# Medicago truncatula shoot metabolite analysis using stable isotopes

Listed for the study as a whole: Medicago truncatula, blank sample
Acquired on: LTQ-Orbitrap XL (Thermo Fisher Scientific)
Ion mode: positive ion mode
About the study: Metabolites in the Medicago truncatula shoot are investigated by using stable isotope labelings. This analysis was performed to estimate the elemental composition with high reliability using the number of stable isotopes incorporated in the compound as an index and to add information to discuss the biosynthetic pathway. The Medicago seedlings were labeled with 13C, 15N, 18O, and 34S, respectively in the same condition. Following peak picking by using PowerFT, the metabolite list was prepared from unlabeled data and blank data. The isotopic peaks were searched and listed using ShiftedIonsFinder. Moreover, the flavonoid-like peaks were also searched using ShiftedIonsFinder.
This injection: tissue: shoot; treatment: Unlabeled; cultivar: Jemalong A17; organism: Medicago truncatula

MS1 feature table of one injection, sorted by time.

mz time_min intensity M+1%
120.081 15.40 1.3e7 10
564.266 15.40 1.2e6 24
121.084 15.40 1.1e6 -
166.086 15.43 1.2e8 10
331.166 15.43 1.0e6 19
120.081 15.46 1.5e7 8
166.083 15.46 1.5e6 9
323.088 15.46 1.0e6 15
488.167 15.46 9.4e5 22
460.182 15.49 3.5e6 22
317.085 15.52 1.3e6 11
312.129 15.54 4.4e6 12
355.151 15.54 1.3e6 19
166.087 15.57 6.8e6 -
200.092 15.70 2.5e6 10
320.109 15.83 1.4e6 11
355.150 15.89 2.5e6 17
220.118 15.94 6.8e6 10
221.092 15.97 2.7e6 12
242.100 15.97 9.5e5 9
335.145 15.97 8.1e5 15
281.150 16.08 4.4e6 15
449.130 16.11 7.2e5 20
166.087 16.14 8.1e5 -
220.082 16.23 9.4e5 9
408.130 16.30 2.8e6 21
259.116 16.30 8.9e5 11
256.107 16.30 7.9e5 23
356.156 16.36 7.5e5 16
158.081 16.39 6.9e5 -
135.102 16.48 2.1e6 6
342.213 16.50 1.3e7 15
314.181 16.50 8.0e6 13
392.102 16.50 6.7e6 16
319.137 16.50 4.9e6 14
135.102 16.50 2.2e6 6
297.155 16.50 9.5e5 13
158.081 16.56 2.5e6 8
203.139 16.59 8.6e5 10
332.134 16.63 1.2e6 16
356.156 16.84 1.0e6 15
353.145 16.87 9.0e5 14
326.145 16.91 2.3e6 13
342.176 17.19 3.6e6 15
347.132 17.19 1.9e6 14
325.150 17.19 7.6e5 14
298.097 17.36 8.6e5 12
355.114 17.39 1.3e6 16
353.135 17.42 1.2e6 18
307.169 17.55 7.9e5 15
326.145 17.58 1.9e7 13
634.257 17.58 4.4e6 27
331.100 17.58 4.1e6 14
639.212 17.58 2.2e6 26
354.176 17.58 2.2e6 17
291.108 17.58 1.6e6 13
194.550 17.58 1.1e6 14
231.050 17.58 1.0e6 9
328.092 17.58 9.1e5 27
356.156 17.74 1.1e6 14
345.131 17.91 4.1e6 16
386.203 17.91 7.4e5 -
188.071 17.93 1.8e7 17
549.221 17.93 2.2e6 26
573.266 17.93 1.4e6 26
543.219 17.93 8.5e5 23
231.171 17.96 9.2e5 10
205.097 17.98 1.0e8 12
409.188 17.98 1.1e7 25
206.095 17.98 7.2e5 12
569.272 18.00 2.7e6 30
601.261 18.00 8.4e5 27
406.135 18.12 7.1e5 16
264.108 18.15 1.0e6 12
353.135 18.15 9.2e5 17
277.166 18.21 4.5e6 15
421.146 18.34 8.2e5 19
242.066 18.38 7.1e5 10
326.145 18.45 1.3e6 14
399.177 18.48 9.9e5 -
433.135 18.52 2.8e6 19
478.193 18.52 9.0e5 19
342.176 18.55 8.7e5 13
403.197 18.70 7.1e5 22
340.161 18.73 2.6e6 15
319.152 18.73 1.2e6 15
307.177 18.73 8.9e5 15
345.116 18.73 7.4e5 13
433.135 18.76 8.5e5 20
312.166 18.87 2.8e6 13
295.139 18.87 1.2e6 13
317.121 18.90 1.2e6 12
399.166 19.00 7.0e5 19
422.239 19.04 1.9e6 20
434.203 19.04 9.7e5 20
400.182 19.04 8.8e5 19
428.213 19.04 8.3e5 18
236.045 19.12 1.3e6 22
433.135 19.15 6.0e7 21
455.117 19.15 8.9e6 20
478.193 19.15 4.2e6 24
865.263 19.15 3.6e6 42
887.245 19.15 3.0e6 37
882.289 19.15 2.0e6 37
772.289 19.15 1.7e6 31
127.039 19.15 1.7e6 6
397.108 19.15 1.2e6 25
755.262 19.15 9.0e5 33
340.161 19.18 1.3e7 14
662.288 19.18 4.5e6 30
345.116 19.18 2.4e6 14
368.192 19.18 1.6e6 17
667.244 19.18 1.3e6 27
249.061 19.18 1.2e6 9
439.218 19.23 3.1e6 21
155.155 19.23 9.8e5 9
344.135 19.23 8.7e5 18
216.087 19.32 1.2e6 10
277.166 19.39 4.3e6 15
409.161 19.42 8.2e5 22
595.167 19.64 7.9e5 30
510.255 19.67 1.0e6 25
523.204 19.71 7.6e5 27
364.124 19.78 2.7e6 16
369.080 19.78 7.2e5 15
374.145 19.85 2.0e6 18
396.187 19.85 8.4e5 20
302.124 19.99 1.6e6 15
324.106 19.99 7.8e5 13
523.204 19.99 7.1e5 24
406.208 20.03 2.3e6 21
227.128 20.03 1.3e6 13
411.163 20.03 8.1e5 19
393.166 20.09 7.4e5 19
438.224 20.09 7.3e5 23
434.203 20.12 1.9e6 21
400.218 20.12 7.0e5 18
435.187 20.16 1.5e6 19
230.103 20.19 8.4e5 10
683.294 20.19 8.1e5 40
307.093 20.25 6.1e6 15
404.156 20.25 7.6e5 16
209.154 20.28 7.9e6 14
406.244 20.28 7.3e6 20
434.276 20.28 1.9e6 23
411.200 20.28 1.9e6 21
227.165 20.28 1.6e6 15
389.218 20.28 1.1e6 22
794.455 20.28 1.0e6 44
234.599 20.28 7.6e5 27
340.161 20.34 2.2e6 13
345.116 20.34 7.0e5 14
387.202 20.37 8.0e6 21
432.260 20.37 1.1e6 24
393.166 20.37 9.7e5 20
438.224 20.37 9.1e5 22
225.149 20.40 2.4e6 14
409.184 20.40 1.3e6 21
207.138 20.40 7.6e5 14
331.150 20.43 7.7e5 14
329.075 20.50 7.8e5 15
340.161 20.72 7.9e5 15
508.240 20.75 1.8e6 25
607.130 20.75 1.6e6 30
370.171 20.83 9.8e5 16
335.134 20.83 9.0e5 15
395.192 20.93 1.5e6 17
281.160 21.00 2.4e6 13
326.218 21.00 2.2e6 16
298.186 21.00 1.6e6 14
303.142 21.00 1.4e6 13
119.107 21.00 1.1e6 6
390.140 21.04 9.1e5 18
345.145 21.11 2.1e6 19
238.071 21.11 7.3e5 11
352.234 21.29 2.8e6 18
307.176 21.29 1.4e6 17
681.278 21.39 5.2e6 37
340.161 21.39 4.9e6 13
345.116 21.39 1.5e6 14
514.220 21.45 1.1e6 28
658.235 21.48 7.0e5 29
352.234 21.52 2.5e6 17
445.135 21.52 1.3e6 20
307.176 21.52 1.1e6 18
462.162 21.52 7.5e5 20
475.146 21.56 7.1e5 21
473.203 21.64 1.8e6 26
490.229 21.64 9.1e5 25
385.187 21.71 2.1e6 21
403.208 21.71 8.9e5 19
332.153 21.73 1.1e6 15
492.245 21.79 3.1e7 24
209.154 21.79 1.6e7 14
966.456 21.79 1.4e7 49
520.277 21.79 8.9e6 26
497.201 21.79 6.1e6 24
475.219 21.79 4.5e6 24
971.412 21.79 3.1e6 47
457.208 21.79 2.0e6 24
257.086 21.79 1.9e6 25
494.192 21.79 1.2e6 54
731.298 21.79 7.3e5 82
352.161 21.93 1.6e6 15
393.176 22.00 5.8e6 20
415.158 22.00 1.4e6 18
410.203 22.00 1.3e6 17
438.234 22.00 1.2e6 19
249.061 22.00 1.0e6 10
375.166 22.00 9.7e5 19
473.203 22.14 1.3e6 23
624.287 22.17 3.4e6 30
360.130 22.17 1.6e6 18
457.208 22.17 7.2e5 25
681.278 22.20 7.1e5 39
468.245 22.24 7.7e5 22
252.087 22.27 4.8e6 13
418.208 22.27 1.5e6 22
221.118 22.27 9.9e5 14
514.220 22.27 9.2e5 28
383.171 22.27 8.7e5 22
370.244 22.31 1.2e6 18
333.168 22.34 1.1e6 16
321.145 22.37 3.4e6 17
366.203 22.37 8.1e5 19
295.093 22.44 1.3e6 12
431.098 22.47 1.9e6 23
624.287 22.50 7.9e5 31
616.282 22.58 2.1e6 29
492.245 22.61 1.4e6 24
503.250 22.68 6.7e6 27
548.308 22.68 1.1e6 30
525.232 22.68 1.1e6 24
431.098 22.75 2.1e6 23
395.192 22.82 4.4e6 18
417.174 22.82 1.0e6 18
377.181 22.82 9.6e5 20
412.218 22.86 2.3e6 19
440.250 22.86 9.8e5 18
321.145 22.89 2.2e6 18
374.145 22.92 2.3e6 18
384.187 22.92 1.2e6 16
367.161 22.92 9.2e5 18
623.125 22.95 2.5e6 30
697.273 23.06 9.2e5 35
505.265 23.09 3.3e6 28
410.203 23.17 1.0e6 18
393.176 23.20 1.3e6 18
438.234 23.20 1.2e6 20
183.186 23.34 1.8e6 14
252.087 23.34 1.4e6 13
384.187 23.39 1.9e7 17
412.218 23.39 1.0e7 20
367.161 23.39 4.7e6 17
389.143 23.39 4.4e6 17
349.150 23.39 2.7e6 15
750.341 23.39 1.9e6 34
231.050 23.39 1.7e6 10
331.139 23.39 8.7e5 15
733.314 23.39 8.6e5 35
203.057 23.39 8.3e5 16
145.123 23.41 7.7e5 10
542.215 23.49 2.2e6 28
410.203 23.51 1.4e7 19
438.234 23.51 1.4e7 21
393.176 23.51 9.0e6 19
415.158 23.51 3.8e6 19
802.372 23.51 7.6e5 38
145.123 23.51 7.6e5 10
375.166 23.51 7.3e5 19
476.193 23.54 7.1e5 22
471.187 23.56 1.8e6 25
410.203 23.75 1.4e7 19
438.234 23.75 1.4e7 21
393.176 23.75 1.3e7 19
415.158 23.75 3.9e6 19
802.372 23.75 1.1e6 37
622.272 23.75 1.1e6 34
216.065 23.75 7.9e5 17
783.178 23.90 1.5e6 41
371.207 24.01 9.7e5 22
305.150 24.04 1.9e6 17
350.208 24.04 7.0e5 20
695.293 24.11 4.1e6 39
410.229 24.14 1.8e6 21
365.171 24.14 1.2e6 21
436.218 24.17 3.1e6 -
464.250 24.17 1.8e6 24
419.192 24.17 1.5e6 20
441.174 24.17 1.2e6 21
249.061 24.17 9.1e5 11
554.188 24.24 1.5e6 27
450.198 24.24 9.8e5 23
562.193 24.30 9.0e5 30
291.098 24.33 1.0e7 15
336.156 24.33 1.8e6 17
975.205 24.33 1.4e6 47
313.080 24.33 8.9e5 14
308.125 24.33 7.9e5 15
490.229 24.37 1.1e6 24
945.195 24.37 9.1e5 46
458.239 24.56 7.2e5 25
476.250 24.66 5.9e6 24
504.281 24.66 1.5e6 28
481.205 24.66 1.2e6 25
175.148 24.66 7.8e5 13
388.161 24.70 2.5e6 18
289.165 24.80 1.9e6 16
306.192 24.80 1.2e6 16
334.223 24.80 8.8e5 18
436.218 24.83 9.8e5 22
1108.555 24.83 8.8e5 57
647.272 24.95 7.3e5 33
1253.581 24.99 1.1e6 66
1385.623 25.03 1.8e6 71
712.289 25.03 1.2e6 73
526.219 25.07 3.9e6 30
1402.649 25.07 2.2e6 70
1430.682 25.07 8.1e5 72
586.204 25.11 8.4e5 30
488.271 25.18 5.1e6 22
516.302 25.22 2.1e6 23
476.250 25.25 1.1e6 26
1121.575 25.33 1.3e6 64
1416.630 25.36 1.0e6 71
457.207 25.40 8.6e6 25
440.250 25.40 8.7e5 21
479.190 25.40 8.3e5 25
502.265 25.43 3.1e6 26
1253.581 25.43 1.7e6 67
1270.608 25.43 1.7e6 65
1298.640 25.43 8.9e5 66
474.234 25.43 8.1e5 24
1402.650 25.55 1.6e6 71
1121.539 25.55 1.1e6 63
1385.624 25.55 9.8e5 73
1138.566 25.55 9.8e5 63
1430.682 25.55 8.5e5 69
712.289 25.55 6.9e5 66
829.183 25.62 2.2e6 44
1284.587 25.66 1.7e6 66
1312.619 25.66 9.6e5 69
502.266 25.74 1.6e6 27
1270.607 25.82 2.8e6 65
1254.579 25.82 2.5e6 52
1253.581 25.82 1.9e6 -
1298.639 25.82 1.8e6 65
1282.608 25.82 1.1e6 67
459.223 25.86 1.5e6 23
1152.545 25.90 1.7e6 59
1180.576 25.90 1.3e6 59
799.173 25.93 7.3e6 40
769.162 25.93 2.0e6 40
844.231 25.93 1.5e6 42
502.287 25.93 1.3e6 20
1240.597 26.00 2.4e6 68
1268.629 26.00 1.7e6 66
1138.565 26.04 2.4e6 58
1166.597 26.04 1.6e6 60
1261.587 26.04 8.5e5 67
392.192 26.08 3.4e6 18
375.166 26.08 7.9e5 17
420.223 26.11 2.7e6 20
502.266 26.11 1.3e6 28
457.208 26.11 1.2e6 26
436.218 26.11 1.1e6 20
464.250 26.11 1.1e6 24
1150.565 26.18 6.2e6 60
1122.534 26.18 6.0e6 57
1127.490 26.18 8.4e5 49
454.266 26.26 1.5e6 22
426.234 26.26 8.6e5 20
1136.586 26.36 1.2e7 60
1108.555 26.36 1.1e7 57
1091.528 26.36 2.2e6 56
959.486 26.36 1.3e6 53
126.288 26.36 7.5e5 -
1113.511 26.40 1.0e6 54
990.492 26.47 3.0e6 51
1018.523 26.47 2.9e6 53
1004.544 26.66 6.9e6 55
976.512 26.66 5.9e6 52
959.486 26.66 1.6e6 53
981.468 26.66 9.6e5 54
799.173 26.81 1.2e6 42
1032.539 26.89 5.0e6 55
1004.508 26.89 2.0e6 53
506.224 27.04 2.0e6 25
478.193 27.04 8.8e5 25
692.330 27.11 1.1e6 36
528.302 27.21 2.1e7 26
500.271 27.21 5.0e6 23
505.227 27.21 2.6e6 23
1150.603 27.27 1.1e6 59
1020.576 27.31 8.3e5 52
616.319 27.36 1.3e7 30
588.287 27.36 5.6e6 27
593.243 27.36 1.7e6 28
548.381 27.36 1.1e6 33
610.214 27.39 2.0e6 27
